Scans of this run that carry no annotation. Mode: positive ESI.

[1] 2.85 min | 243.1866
m/e	height
222.9478	0.07
197.1048	0.07
196.1086	0.29
185.9480	0.08
176.9382	0.09
169.0799	0.09
168.0788	0.07
167.0956	0.10
167.0704	0.09
163.9156	0.09
152.9547	0.09
150.9136	0.08
130.1147	0.08
128.1061	0.29
124.1208	0.10
123.1191	0.29
122.9778	0.08
121.0629	0.07
116.1097	0.07
114.0887	0.08
109.0874	0.08
103.0938	0.10
102.1154	0.08
102.0927	1.00
102.0276	0.09
95.0835	0.10
88.0609	0.08
73.0746	0.09

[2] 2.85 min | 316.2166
m/e	height
316.2173	0.16
314.2027	0.20
260.0573	0.12
226.1509	0.20
217.1290	0.19
216.1223	1.00
215.0372	0.17
203.0248	0.14
198.9589	0.21
197.0769	0.17
193.0187	0.12
183.1119	0.13
168.0928	0.13
161.0893	0.22
160.0679	0.17
159.0648	0.38
156.0196	0.14
154.1063	0.27
154.0198	0.23
142.1237	0.19
123.1235	0.25
119.0805	0.18
116.1065	0.10
115.0410	0.23
102.0960	0.20
79.9637	0.16
77.0278	0.09
76.9999	0.17

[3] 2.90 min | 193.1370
m/e	height
193.1356	0.07
150.0911	0.30
148.0716	0.04
136.0778	0.08
135.0696	0.05
134.0611	0.06
133.0533	0.07
121.0511	0.21
120.0453	1.00
119.0756	0.07
118.0655	0.21
108.0465	0.06

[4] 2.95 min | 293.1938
m/e	height
248.9796	0.08
246.2081	0.18
245.0322	0.05
228.1306	0.07
207.0402	0.14
203.1127	0.16
202.1069	1.00
202.0759	0.19
182.0067	0.11
145.0704	0.19
145.0502	0.66
141.1171	0.22
137.9714	0.08
128.1065	0.16
127.0387	0.14
124.1257	0.18
123.1166	0.48
123.0021	0.15
115.9371	0.16
106.9074	0.14
103.9038	0.06
103.0959	0.13
102.9020	0.06
102.0929	0.41
90.0952	0.11

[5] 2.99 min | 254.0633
m/e	height
213.0254	0.32
184.1694	0.23
178.0574	0.34
160.0882	0.55
156.0089	0.29
150.0544	0.25
148.0864	0.23
148.0691	0.27
147.0777	0.27
146.0923	0.29
146.0739	0.33
144.0571	0.26
133.0692	0.27
130.0490	0.25
124.1172	0.22
123.1181	0.46
122.0535	0.41
121.1069	0.22
120.0585	0.53
116.0509	0.26
109.0564	0.26
108.0962	0.25
108.0459	0.79
107.8976	0.33
102.0931	1.00
97.0403	0.25
95.0876	0.25
56.9973	0.28

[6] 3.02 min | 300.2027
m/e	height
246.1583	0.20
245.1538	0.17
242.1342	0.14
227.1371	0.15
216.1364	0.18
216.1136	0.23
202.1080	1.00
201.0673	0.20
195.9777	0.18
187.1224	0.20
184.1720	0.19
174.0775	0.18
173.1335	0.14
170.0753	0.18
169.0948	0.22
159.0614	0.39
158.1099	0.23
145.8109	0.13
145.0404	0.16
144.9254	0.18
143.0943	0.25
124.1216	0.16
123.1171	0.21
116.1077	0.21
115.0356	0.20
102.0940	0.15
88.1226	0.20
80.9151	0.19

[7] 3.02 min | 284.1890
m/e	height
259.9804	0.27
246.1302	0.20
230.1221	0.17
227.1368	0.29
203.1142	0.23
202.9853	0.09
202.1326	0.26
202.1084	1.00
201.2084	0.26
185.0590	0.13
184.0856	0.17
182.8940	0.09
154.9996	0.23
152.9547	0.25
145.0836	0.04
145.0489	0.38
143.1030	0.32
143.0840	0.18
128.0075	0.23
123.1149	0.46
119.0828	0.16
115.0752	0.16
102.0920	0.32

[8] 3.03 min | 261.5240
m/e	height
245.1414	0.30
242.1466	0.29
223.0995	0.35
221.8972	0.22
219.1044	0.37
207.0346	0.37
206.1621	0.22
202.1004	1.00
198.9422	0.41
170.0830	0.46
169.1085	0.19
163.9641	0.16
159.1251	0.45
145.0513	0.39
142.1238	0.33
134.9468	0.29
128.1021	0.38
126.0515	0.39
123.1178	0.44
120.0599	0.92
119.0828	0.06
116.1061	0.31
103.0919	0.43
102.0898	0.98
95.0895	0.42

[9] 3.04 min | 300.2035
m/e	height
245.1432	0.27
228.1324	0.23
227.1366	0.57
216.1318	0.65
202.1102	0.74
188.0847	0.24
161.0868	0.30
159.0648	0.39
157.0082	0.25
156.1028	0.49
146.0633	0.23
145.0509	1.00
144.1238	0.23
144.0665	0.37
143.0941	0.54
142.1262	0.24
141.0770	0.31
140.1390	0.27
133.1150	0.27
127.0590	0.36
123.1346	0.58
116.1082	0.24
115.0403	0.67
102.0912	0.39
101.0530	0.23
101.0250	0.24
99.0424	0.24
46.0158	0.23

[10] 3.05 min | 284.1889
m/e	height
268.2116	0.17
263.2672	0.15
228.1197	0.18
215.1423	0.13
215.1015	0.12
212.8684	0.14
203.1072	0.11
202.1060	1.00
170.0830	0.14
162.0811	0.13
156.0992	0.17
149.9129	0.14
149.1317	0.12
147.9624	0.18
146.0561	0.15
145.0498	0.72
144.1023	0.21
143.0922	0.16
138.9105	0.15
128.1044	0.14
126.0559	0.23
123.1159	0.28
110.0980	0.13
102.0940	0.15
101.0232	0.19
99.0466	0.17
95.0837	0.14
61.0548	0.15

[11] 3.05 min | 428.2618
m/e	height
402.2498	0.26
353.3020	0.19
309.2237	0.21
297.6929	0.24
286.1928	0.20
285.1728	0.50
280.1740	0.26
279.1731	0.43
253.1550	0.19
228.1221	0.22
224.1389	0.20
202.1068	1.00
184.1333	0.62
160.1208	0.27
155.1210	0.19
151.0824	0.20
145.0502	0.19
143.0983	0.27
142.1238	0.20
128.1066	0.29
123.9465	0.18
123.1167	0.31
122.0416	0.24
113.1100	0.21
102.0940	0.29
99.0463	0.29
97.0735	0.18
56.9762	0.19

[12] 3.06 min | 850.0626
m/e	height
843.8141	0.53
808.0079	1.00
770.4839	0.52
769.4678	0.67
768.5516	0.66
768.4698	0.62
710.1806	0.52
709.2156	0.72
678.0087	0.60
676.0201	0.76
653.7278	0.53
627.7935	0.62
609.2913	0.50
601.0659	0.78
583.9937	0.74
575.0724	0.76
567.3618	0.57
563.9536	0.84
549.8074	0.76
540.8282	0.84
505.9774	0.59
485.2994	0.84
466.1007	0.60
328.2313	0.53
285.1771	0.84
202.0958	0.69
188.0847	0.69
136.0681	1.00

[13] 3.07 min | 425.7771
m/e	height
368.2582	0.17
326.2260	0.21
285.1796	0.18
279.1665	0.17
277.1674	0.18
228.1188	0.32
225.1734	0.17
209.1276	0.22
203.1119	0.32
202.1384	0.16
202.1075	1.00
184.1353	0.22
174.9821	0.16
166.1632	0.20
162.0750	0.19
156.0993	0.22
155.1250	0.22
151.0776	0.17
147.0536	0.18
145.0573	0.17
143.0963	0.43
138.1212	0.22
137.1149	0.18
134.9630	0.16
123.1139	0.17
113.1115	0.22
100.9910	0.17
97.0834	0.17

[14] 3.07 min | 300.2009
m/e	height
298.1945	0.21
242.1268	0.24
227.1519	0.20
216.1233	0.24
202.1085	0.51
202.0733	0.19
200.1596	0.22
194.1182	0.19
193.1351	0.22
164.9647	0.26
162.9540	0.21
159.0651	0.89
157.9723	0.21
145.0474	0.47
143.0055	0.22
128.1044	0.21
126.0560	0.20
124.1150	0.24
124.0906	0.25
123.1185	0.62
116.0016	0.27
115.0390	0.47
103.0920	0.23
102.0918	1.00
99.0450	0.38
93.9653	0.26
68.9063	0.21
62.0056	0.26

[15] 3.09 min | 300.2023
m/e	height
230.9259	0.24
226.1181	0.23
220.1130	0.24
216.1303	0.27
209.0930	0.28
203.1129	0.27
202.1245	0.43
202.1059	0.42
166.9980	0.23
164.9237	0.24
162.0710	0.20
159.0615	0.34
152.0993	0.22
145.0531	1.00
144.0713	0.34
129.1246	0.23
128.1089	0.22
123.1217	0.30
120.0817	0.20
120.0556	0.27
116.9014	0.29
115.0402	0.27
108.0982	0.32
102.0918	0.54
101.0250	0.25
100.0571	0.42
99.0463	0.53
49.0005	0.26

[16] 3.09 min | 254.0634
m/e	height
237.0898	0.73
236.0838	0.25
229.0967	0.24
220.0628	0.22
218.9335	0.24
216.9414	0.22
213.0805	0.25
212.0813	0.25
210.0769	0.61
198.9337	0.22
195.0652	0.47
170.0934	0.26
168.0579	0.25
160.0881	0.51
154.0545	0.32
151.0799	0.30
146.0729	0.27
143.0578	0.22
141.0652	0.21
141.0465	0.58
140.9588	0.27
120.0556	0.36
117.0219	0.25
116.0497	0.73
108.0435	1.00
104.0518	0.28
93.0568	0.31
75.0373	0.28

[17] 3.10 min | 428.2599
m/e	height
368.2639	0.25
341.2264	0.20
304.1039	0.21
287.1765	0.18
279.1719	1.00
262.1639	0.20
245.1496	0.22
234.9659	0.25
224.1263	0.28
221.0649	0.24
202.1326	0.27
202.1072	0.38
184.1364	0.26
182.9074	0.21
166.1529	0.24
156.1713	0.18
155.1174	0.38
145.0548	0.40
144.8320	0.21
134.0973	0.24
123.1217	0.24
114.1164	0.18
111.0937	0.33
109.1041	0.18
109.0750	0.19
101.1110	0.18
98.0880	0.45
95.0856	0.19

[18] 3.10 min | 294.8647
m/e	height
285.2841	0.56
243.1387	0.75
228.1277	0.26
217.1262	0.38
216.1185	1.00
202.1102	0.53
202.0817	0.51
184.1693	0.71
176.9277	0.44
162.0836	0.35
145.0496	0.49
144.0665	0.84
143.0935	0.78
128.1043	0.68
127.0455	0.81
115.0453	0.75
112.0740	0.75
103.9546	0.56
102.0925	0.62
101.0270	0.65
99.0641	0.87
99.0415	0.75
97.0519	0.10
89.9159	0.43
59.0560	0.62

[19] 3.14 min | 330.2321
m/e	height
323.2133	0.07
299.2230	0.06
283.1535	0.06
279.0991	0.06
221.1004	0.07
213.1212	0.07
202.9541	0.09
198.1822	0.08
191.0084	0.07
159.0699	0.07
143.0911	0.10
142.1229	0.18
133.0691	0.07
128.9867	0.07
125.8706	0.07
124.1260	0.09
123.1161	0.25
118.1226	0.06
117.1136	0.21
116.1071	1.00
115.0409	0.14
108.0940	0.11
95.0811	0.07
94.9460	0.07
91.8837	0.08
91.0613	0.10
80.9760	0.10
70.0709	0.06

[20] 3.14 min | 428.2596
m/e	height
346.2523	0.50
333.3061	0.41
279.1710	0.79
277.1441	0.57
275.0144	0.39
274.7999	0.48
260.1729	0.64
256.0960	0.36
251.8427	0.38
202.1118	0.58
191.1212	0.43
187.0952	0.33
180.0814	0.58
179.0717	0.37
175.1216	0.32
173.1073	0.31
162.0634	0.46
156.1229	0.31
155.1178	1.00
143.0959	0.49
137.0613	0.35
125.1281	0.47
119.0524	0.60
113.1130	0.32
113.0876	0.45
111.0945	0.35
98.0811	0.44
60.9321	0.38

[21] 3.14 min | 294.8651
m/e	height
258.9769	0.36
243.1573	0.51
230.8745	0.39
227.1368	0.37
217.1203	0.34
216.1185	0.95
203.1015	0.35
202.1044	0.65
170.0779	0.38
161.9241	0.26
160.1334	0.44
159.0623	0.33
145.0488	0.37
143.0935	0.59
139.0279	0.37
126.9738	0.48
126.0537	0.37
124.1189	0.30
123.1148	0.35
120.0537	0.81
115.0373	1.00
105.0716	0.23
105.0308	0.43
103.0980	0.51
102.0943	0.48
99.0444	0.43
98.0644	0.27
73.9141	0.39

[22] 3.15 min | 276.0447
m/e	height
274.1810	0.20
259.1275	0.15
256.1661	0.14
243.0598	0.40
234.9476	0.12
224.9107	0.18
219.8533	0.09
219.0608	0.17
202.1069	0.18
202.0563	0.16
201.0439	1.00
198.9366	0.20
196.1143	0.21
184.1180	0.15
180.9130	0.14
166.0990	0.18
165.0081	0.18
159.0648	0.16
156.0794	0.37
154.0743	0.12
136.0751	0.14
131.9693	0.17
126.1275	0.13
123.1214	0.12
115.0688	0.25
102.0880	0.18
72.9913	0.17

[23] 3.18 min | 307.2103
m/e	height
298.1978	0.39
246.1396	0.25
241.1411	0.26
228.1227	0.25
216.1219	1.00
203.1123	0.29
202.1079	0.62
201.1491	0.31
159.0649	0.77
152.9867	0.25
145.0488	0.60
144.0679	0.26
142.1228	0.46
129.0454	0.23
128.9482	0.26
124.1194	0.23
123.1128	0.50
117.1113	0.25
116.1076	0.70
115.0402	0.25
114.9706	0.24
112.0192	0.24
108.0982	0.25
102.0924	0.27
101.0261	0.31
99.0447	0.49
96.0351	0.24
77.9512	0.28

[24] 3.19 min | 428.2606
m/e	height
428.2598	0.80
398.2442	0.39
344.9313	0.40
312.0686	0.41
288.2196	0.40
287.1967	0.41
285.1799	0.41
279.1754	0.90
249.1211	0.40
245.1507	0.43
224.1263	0.40
205.1260	0.50
193.0078	0.39
179.8918	0.40
179.0679	0.48
163.0784	0.39
161.0597	0.41
156.1241	0.41
155.1210	1.00
147.1067	0.43
145.0596	0.42
137.0566	0.52
134.0973	0.49
124.0994	0.49
121.0652	0.37
101.0290	0.43
97.0746	0.49
71.0858	0.53

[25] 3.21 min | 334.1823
m/e	height
299.9566	0.10
299.2710	0.07
269.1315	0.08
268.9062	0.08
267.1825	0.12
250.0297	0.08
222.1284	0.12
182.9127	0.08
178.9240	0.09
170.0440	0.07
162.9742	0.08
159.8489	0.08
158.9794	0.12
156.0967	0.08
146.0709	0.11
145.0504	0.09
143.1006	0.12
132.9542	0.07
124.1171	0.08
123.1152	0.44
122.0566	0.48
120.0572	1.00
115.0367	0.19
108.0774	0.10
106.8889	0.08
97.0852	0.13
72.0235	0.08
65.0383	0.09

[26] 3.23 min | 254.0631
m/e	height
216.9442	0.14
212.0850	0.13
211.1903	0.15
211.1614	0.13
211.1239	1.00
207.7969	0.14
199.9258	0.14
198.1344	0.15
183.9990	0.13
170.9405	0.15
161.0943	0.16
160.0881	0.17
156.0063	0.26
145.0518	0.16
143.0910	0.13
127.9714	0.16
121.0724	0.16
120.0663	0.24
119.0601	0.78
118.9394	0.14
109.0481	0.13
108.0458	0.78
107.0906	0.14
102.0960	0.14
93.0597	0.14
92.0519	0.21
91.0546	0.30
60.0743	0.16

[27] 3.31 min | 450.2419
m/e	height
445.7841	0.29
419.2307	0.42
403.2046	0.52
342.9863	0.56
342.2384	0.48
326.2333	0.77
324.2269	0.56
294.9077	0.69
284.1794	0.47
282.1532	0.37
273.1068	0.40
270.1612	0.47
268.1270	0.52
260.1667	0.52
248.8606	0.52
245.1540	0.56
234.8135	0.74
228.1038	0.66
221.0827	0.77
202.9116	0.52
202.1129	0.87
192.9139	0.37
184.1397	0.92
143.0983	1.00
134.0974	0.68
123.1038	0.61
120.0556	0.55
45.9200	0.31

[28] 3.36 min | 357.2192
m/e	height
355.1935	0.21
324.2163	0.36
314.8662	0.27
286.1855	0.23
228.1178	0.28
223.0875	0.21
217.1231	0.33
216.1175	0.33
205.0917	0.19
205.0290	0.22
202.1067	1.00
176.0903	0.21
159.0632	0.30
156.1028	0.25
145.0486	0.28
144.0927	0.22
143.0919	0.83
140.1447	0.23
138.0906	0.20
133.0391	0.22
131.0130	0.18
129.0793	0.26
124.1171	0.21
123.1213	0.47
115.0356	0.22
102.0919	0.52
70.8812	0.22
60.9056	0.21

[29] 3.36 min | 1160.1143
m/e	height
1058.9419	0.06
1020.1972	0.08
948.3705	0.06
944.9719	0.14
936.1700	0.04
930.5760	0.13
922.5851	0.08
891.7028	0.13
874.0741	0.15
801.6466	0.11
754.8300	0.13
678.8533	0.07
609.7774	0.12
500.8149	0.15
450.2531	0.08
426.3384	0.13
354.2114	0.11
276.0383	0.17
269.9613	0.16
241.0707	0.31
240.0939	0.34
239.0897	1.00
239.0377	0.17
238.9454	0.20
238.7516	0.14
238.0234	0.09
82.0036	0.13

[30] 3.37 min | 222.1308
m/e	height
207.0975	0.09
206.1045	0.16
205.1016	1.00
205.0575	0.14
204.0921	0.24
203.0829	0.42
202.0757	0.32
193.1044	0.10
191.2146	0.05
191.0770	0.08
190.0732	0.25
189.0741	0.10
181.9583	0.10
179.0818	0.07
178.0774	0.21
165.0683	0.15
151.0432	0.12
140.0881	0.08
131.0697	0.13
121.0651	0.05
116.0464	0.10
109.0999	0.09
103.1120	0.14
103.0575	0.10
80.0117	0.08

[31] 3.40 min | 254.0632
m/e	height
238.1677	0.14
234.9566	0.15
216.9266	0.17
211.9807	0.21
200.9091	0.15
183.8992	0.15
182.1033	0.24
180.9342	0.16
174.9345	0.19
167.9276	0.18
159.0496	0.22
156.0075	0.22
149.0052	0.16
146.0656	0.29
141.0792	0.15
133.0759	0.15
131.9784	0.18
125.1080	0.17
109.0508	0.29
108.0466	1.00
107.0605	0.18
105.0674	0.14
92.0486	0.16
92.0095	0.19
91.0726	0.19
91.0537	0.14
69.0682	0.22
61.0159	0.22

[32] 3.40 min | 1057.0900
m/e	height
944.9841	0.47
944.0043	1.00
943.4185	0.36
845.6241	0.25
845.5836	0.39
838.7105	0.43
811.0679	0.25
795.7800	0.28
756.8217	0.43
748.6583	0.28
723.0842	0.32
717.0599	0.18
688.7782	0.23
688.3760	0.25
684.1372	0.30
663.6983	0.26
630.2789	0.31
613.0944	0.40
602.2615	0.31
567.6885	0.33
535.7623	0.30
522.8090	0.24
495.8300	0.33
460.8003	0.29
364.9863	0.30
293.7123	0.39
177.0202	0.25
74.9287	0.28

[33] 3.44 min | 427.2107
m/e	height
427.2047	0.81
379.2395	0.16
298.0891	0.09
281.0863	0.19
280.1686	0.12
280.0752	0.09
279.1710	0.30
254.0616	0.10
241.0521	0.19
240.0471	0.60
226.0691	0.09
225.0600	0.15
222.0922	0.14
208.1142	0.14
180.0811	0.14
179.0706	0.08
171.1586	0.08
170.1540	0.53
168.1406	0.14
155.1191	0.14
143.1257	0.10
142.1238	1.00
128.1094	0.12
114.1147	0.09
113.1075	0.16
111.0915	0.22
98.0850	0.18
97.0776	0.15

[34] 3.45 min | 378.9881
m/e	height
372.1620	0.15
339.2292	0.12
334.1530	0.10
313.2192	0.11
283.9677	0.11
266.8817	0.12
265.8798	0.83
264.8890	0.13
263.9262	0.10
263.8848	1.00
263.7775	0.12
262.2024	0.14
261.8879	0.57
216.9911	0.18
214.9554	0.11
186.2140	0.12
185.9751	0.12
184.9679	0.24
182.9666	0.19
151.9814	0.09
146.0536	0.19
143.0934	0.18
143.0315	0.12
140.0740	0.12
129.8243	0.17
112.1160	0.12
104.0539	0.12
71.9864	0.15

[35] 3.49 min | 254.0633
m/e	height
210.0898	0.08
209.0410	0.07
200.9176	0.06
177.0811	0.07
173.1124	0.06
170.0725	0.07
160.0862	0.24
157.0031	0.07
156.0133	0.16
153.0432	0.06
147.0789	0.12
146.0740	0.10
133.0611	0.08
132.0584	0.06
125.0723	0.06
122.0789	0.09
119.0624	0.07
109.0507	0.15
108.0456	1.00
107.8582	0.06
107.0639	0.06
101.9472	0.07
99.0577	0.10
98.9631	0.06
93.0590	0.20
92.0687	0.07
92.0480	0.08
55.9339	0.08

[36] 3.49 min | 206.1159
m/e	height
192.1101	0.30
192.0356	0.07
191.1176	1.00
179.1130	0.35
178.1156	0.83
177.1024	0.65
172.1396	0.33
164.0455	0.24
158.0998	0.32
156.0121	0.29
155.0144	0.32
151.0876	0.28
150.1102	0.22
149.1088	0.44
143.0577	0.25
141.0651	0.32
139.0395	0.37
128.0615	0.25
126.0492	0.41
121.0760	0.32
110.0615	0.38
109.0749	0.74
103.9200	0.29
98.0387	0.38
95.0739	0.29
93.9092	0.33
70.0808	0.29

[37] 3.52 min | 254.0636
m/e	height
234.9667	0.05
234.9413	0.08
193.9128	0.06
172.0874	0.06
170.8781	0.05
161.0968	0.05
160.0855	0.15
158.0097	0.05
157.0204	0.05
156.0108	0.31
148.0874	0.08
147.0784	0.23
146.0720	0.17
143.0599	0.11
137.0006	0.06
134.0718	0.05
132.0858	0.05
132.0652	0.07
121.0760	0.05
119.0603	0.06
109.0497	0.09
108.0458	1.00
107.0589	0.09
99.0553	0.15
93.0572	0.12
92.0499	0.23
81.9207	0.06
63.9546	0.05

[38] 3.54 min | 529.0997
m/e	height
446.9442	0.10
389.3930	0.11
373.2341	0.11
365.1309	0.10
334.1639	0.12
324.9975	0.09
309.9975	0.13
299.0197	0.08
298.0225	0.12
282.0412	0.16
278.1487	0.12
278.0259	0.13
277.2036	0.09
277.1439	0.13
277.0416	0.26
276.0416	1.00
273.0309	0.09
254.0107	0.11
237.0756	0.11
220.1011	0.10
217.0176	0.10
195.9725	0.13
178.0253	0.10
156.0146	0.09
140.0188	0.12
93.9228	0.11
69.8777	0.17
49.9679	0.10

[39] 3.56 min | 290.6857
m/e	height
282.1267	0.07
282.0937	0.37
274.1172	0.07
238.0722	0.10
226.1269	0.07
226.0265	0.12
224.0457	0.07
220.1114	0.07
212.1073	0.07
212.0552	0.11
204.0868	0.06
200.1256	0.06
198.0355	0.12
194.1097	0.07
194.0625	0.07
193.0899	0.32
189.0849	0.06
187.1206	0.10
182.1114	0.06
170.1534	0.19
168.1382	0.09
168.0905	0.07
161.0535	0.07
153.0881	0.07
142.1227	1.00
129.0702	0.08
128.1030	0.09
124.1116	0.06

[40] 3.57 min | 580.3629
m/e	height
580.3553	1.00
564.2037	0.10
451.2422	0.17
425.2337	0.10
414.0384	0.09
407.2105	0.09
405.9023	0.10
330.8794	0.08
322.1191	0.10
298.0266	0.09
296.1105	0.19
293.1669	0.07
289.0005	0.09
284.0750	0.08
254.9759	0.10
231.8188	0.08
224.0576	0.08
171.1608	0.11
170.1541	0.63
170.1244	0.10
168.1399	0.09
166.0835	0.12
157.9747	0.10
152.0305	0.08
143.1220	0.15
142.1238	0.48
128.1088	0.13
122.0987	0.10

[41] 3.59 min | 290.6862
m/e	height
282.0966	0.64
250.1366	0.30
231.9339	0.28
228.0464	0.34
225.0583	0.46
221.1357	0.34
220.1142	0.46
212.1140	0.32
203.0304	0.28
202.0401	0.30
199.0487	0.30
198.0403	0.69
196.1280	0.40
193.0874	0.68
187.0460	0.32
170.1530	0.55
168.8186	0.30
168.1056	0.34
161.9821	0.30
143.1254	0.60
142.1240	1.00
138.0906	0.28
132.9014	0.33
128.1087	0.38
124.1161	0.37
112.1140	0.36
109.9371	0.36
67.0193	0.34

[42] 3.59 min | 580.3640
m/e	height
485.0053	0.32
433.2247	0.26
424.2000	0.22
423.2250	0.29
410.2040	0.19
397.1127	0.26
395.1163	0.26
361.9205	0.24
342.2821	0.31
332.7936	0.24
302.9109	0.22
298.0155	0.26
296.1391	0.20
296.1022	0.26
265.9735	0.29
254.1121	0.21
252.0825	0.33
233.1236	0.26
221.1180	0.29
219.0983	0.22
171.1539	0.49
170.1815	0.20
170.1542	1.00
156.9482	0.26
144.9971	0.33
143.1323	0.26
142.1213	0.28
115.0473	0.31

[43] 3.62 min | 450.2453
m/e	height
450.2424	1.00
447.2848	0.24
442.2647	0.08
427.3210	0.20
426.2561	0.27
345.0603	0.24
305.1978	0.16
298.1597	0.24
297.1537	0.31
296.1630	0.24
294.9483	0.24
292.8568	0.22
270.1771	0.17
269.1574	0.23
218.0742	0.08
203.0587	0.29
202.1409	0.37
202.1041	0.35
196.0945	0.20
194.8868	0.41
156.1239	0.25
129.0204	0.27
128.1560	0.21
111.1151	0.22

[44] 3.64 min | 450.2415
m/e	height
415.4327	0.41
383.7464	0.66
341.8921	1.00
339.2402	0.81
331.1982	0.38
326.1826	0.61
323.2275	0.62
301.7171	0.20
271.1563	0.70
270.1577	0.67
240.1222	0.45
227.1187	0.47
225.1306	0.28
217.0762	0.59
213.1036	0.53
212.1546	0.53
208.0868	0.53
197.0853	0.55
196.8311	0.41
196.0946	0.50
181.0628	0.38
145.0739	0.61
142.1285	0.69

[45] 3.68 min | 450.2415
m/e	height
450.2352	1.00
448.2201	0.12
445.1242	0.08
386.0268	0.09
331.8940	0.11
326.1683	0.10
313.1982	0.10
307.9406	0.13
304.1940	0.09
304.0274	0.11
296.1495	0.11
283.1601	0.13
279.0724	0.12
274.8229	0.10
270.1602	0.34
260.1697	0.11
245.9023	0.10
234.9018	0.08
232.8989	0.09
231.0559	0.09
213.1095	0.16
213.0891	0.11
212.0938	0.12
199.0881	0.12
197.9692	0.07
185.0814	0.21
177.1051	0.11
171.0629	0.11

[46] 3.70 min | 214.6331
m/e	height
212.1054	0.15
172.0327	0.18
160.1132	0.24
153.9063	0.20
150.1322	0.18
149.0757	0.19
143.1197	0.30
139.1264	0.18
138.1118	0.26
137.0612	0.25
136.0751	0.38
135.0994	0.20
134.0953	0.32
133.9959	0.30
123.0904	0.47
122.0953	0.22
121.0902	1.00
120.0795	0.28
116.0551	0.19
111.9707	0.14
111.0936	0.44
110.0363	0.27
106.0764	0.26
105.0716	0.26
103.0575	0.15
99.0922	0.30
98.0836	0.53
93.0760	0.25

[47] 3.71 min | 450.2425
m/e	height
435.2320	0.42
390.1905	0.45
386.0578	0.50
384.2142	0.44
375.1782	0.58
326.1869	0.45
310.1972	0.41
305.2013	0.55
304.2009	0.47
296.1537	0.57
283.1700	0.47
271.1562	0.43
270.1543	0.47
268.1429	0.41
266.0709	0.38
260.1663	0.48
213.0980	0.79
209.1676	0.40
202.1082	0.40
198.0251	0.37
195.0842	0.53
189.0575	0.50
185.0793	1.00
176.0920	0.49
175.0345	0.48
132.9909	0.62
111.0921	0.43
101.0229	0.51

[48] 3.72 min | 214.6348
m/e	height
201.0699	0.32
172.9762	0.35
152.0697	0.40
147.0438	0.38
143.1148	0.32
139.1310	0.32
137.1077	0.40
130.0511	0.30
122.0421	0.34
121.0890	1.00
121.0651	0.41
121.0274	0.32
120.0807	0.65
118.0684	0.33
113.1023	0.32
112.1077	0.37
111.0963	0.41
110.0686	0.43
110.0380	0.56
109.0271	0.32
108.0960	0.38
107.0893	0.60
107.0750	0.38
106.0640	0.93
102.0899	0.33
100.0789	0.29
99.0920	0.38
92.0267	0.34

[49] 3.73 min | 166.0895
m/e	height
149.0296	0.05
139.0608	0.14
138.0556	1.00
127.0657	0.05
122.0975	0.05
121.0499	0.06
121.0312	0.16
120.0460	0.14
118.1333	0.06
111.0334	0.04
109.0417	0.06
107.0723	0.06
104.0235	0.05
103.0185	0.12
94.0652	0.16
93.0594	0.04
93.0415	0.04
92.0519	0.05
78.8994	0.05
52.9805	0.05
44.9114	0.05

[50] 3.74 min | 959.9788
m/e	height
943.9937	0.12
699.1175	0.11
670.1130	0.11
625.0984	0.13
535.2145	0.11
531.2161	0.11
529.1791	0.12
520.9360	0.15
507.1374	0.11
506.1697	0.11
486.1678	0.17
485.7598	0.13
472.2221	0.12
466.2105	0.14
452.2394	0.12
452.1558	0.13
451.2428	0.17
450.3125	0.11
450.2386	1.00
431.0280	0.14
419.0347	0.14
363.3457	0.14
362.1100	0.10
348.0432	0.11
321.1448	0.13
315.1243	0.11
262.0800	0.10
205.1374	0.13

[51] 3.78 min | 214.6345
m/e	height
162.0940	0.13
155.1210	0.16
149.0709	0.13
147.0653	0.13
143.0792	0.13
136.0797	0.13
134.0975	0.40
132.0562	0.15
122.0966	0.55
121.0894	1.00
121.0288	0.26
120.0795	0.20
119.0923	0.15
117.8588	0.13
115.0565	0.14
112.1002	0.23
111.0916	0.22
110.0368	0.61
109.0267	0.13
108.0806	0.20
107.0732	0.39
106.0657	0.71
103.0551	0.13
99.0925	0.29
98.0801	0.13
98.0663	0.16
96.0741	0.13
93.0818	0.14

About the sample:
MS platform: maXis
Study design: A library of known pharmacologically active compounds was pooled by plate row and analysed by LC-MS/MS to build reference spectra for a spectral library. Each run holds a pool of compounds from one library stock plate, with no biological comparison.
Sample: dose: 10 µM; extract: methanol; run type: standard
Study: NIH Pharmacologically Active Library
MassIVE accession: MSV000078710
